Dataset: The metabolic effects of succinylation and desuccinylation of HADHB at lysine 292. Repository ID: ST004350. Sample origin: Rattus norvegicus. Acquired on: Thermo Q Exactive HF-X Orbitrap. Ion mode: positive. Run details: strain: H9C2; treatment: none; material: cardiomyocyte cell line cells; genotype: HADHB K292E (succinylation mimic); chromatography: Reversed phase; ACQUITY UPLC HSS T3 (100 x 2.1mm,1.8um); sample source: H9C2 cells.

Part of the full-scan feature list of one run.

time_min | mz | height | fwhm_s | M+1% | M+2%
2.10 | 390.2191 | 5.0e6 | 4 | 47 | -
2.10 | 260.4806 | 4.0e6 | 5 | 45 | -
2.10 | 350.1932 | 1.4e6 | 4 | - | -
2.10 | 354.5360 | 1.3e6 | 6 | - | -
2.10 | 645.2703 | 1.3e6 | 5 | - | -
2.10 | 535.2000 | 1.1e6 | 5 | - | -
2.10 | 527.2158 | 9.1e5 | 4 | - | -
2.12 | 516.2286 | 9.2e6 | 5 | 51 | -
2.12 | 391.2325 | 6.2e6 | 5 | 44 | -
2.12 | 274.0921 | 5.4e6 | 7 | - | -
2.12 | 316.8351 | 3.7e6 | 5 | 42 | -
2.12 | 292.1028 | 3.2e6 | 7 | - | -
2.12 | 407.2280 | 3.2e6 | 5 | 41 | -
2.12 | 504.2645 | 3.2e6 | 5 | 42 | -
2.12 | 740.3567 | 2.9e6 | 6 | 43 | -
2.12 | 578.3012 | 2.7e6 | 7 | - | -
2.12 | 279.1961 | 2.5e6 | 8 | 33 | -
2.12 | 186.1361 | 2.5e6 | 7 | - | -
2.12 | 233.1499 | 2.0e6 | 6 | - | -
2.12 | 405.8821 | 9.5e5 | 4 | - | -
2.12 | 521.1351 | 8.4e5 | 11 | - | -
2.12 | 454.1550 | 8.1e5 | 5 | - | -
2.13 | 87.0446 | 7.6e6 | 264 | - | -
2.13 | 203.1393 | 5.4e6 | 9 | - | -
2.13 | 336.5138 | 2.8e6 | 5 | 57 | -
2.13 | 346.5437 | 2.3e6 | 4 | 72 | -
2.13 | 186.4674 | 1.6e6 | 8 | - | -
2.13 | 425.9995 | 1.1e6 | 5 | - | -
2.14 | 716.3055 | 5.5e6 | 5 | 31 | -
2.14 | 539.2908 | 4.2e6 | 4 | 80 | -
2.14 | 392.1475 | 2.9e6 | 8 | - | -
2.14 | 196.1203 | 1.6e6 | 8 | - | -
2.14 | 84.0581 | 1.0e6 | 26 | - | -
2.15 | 318.4389 | 1.6e6 | 4 | - | -
2.15 | 275.8565 | 1.5e6 | 5 | - | -
2.15 | 472.1565 | 1.3e6 | 8 | - | -
2.15 | 115.0869 | 1.2e6 | 68 | - | -
2.15 | 300.6710 | 1.1e6 | 3 | - | -
2.15 | 275.1812 | 1.1e6 | 23 | - | -
2.17 | 254.4854 | 3.3e6 | 5 | 61 | -
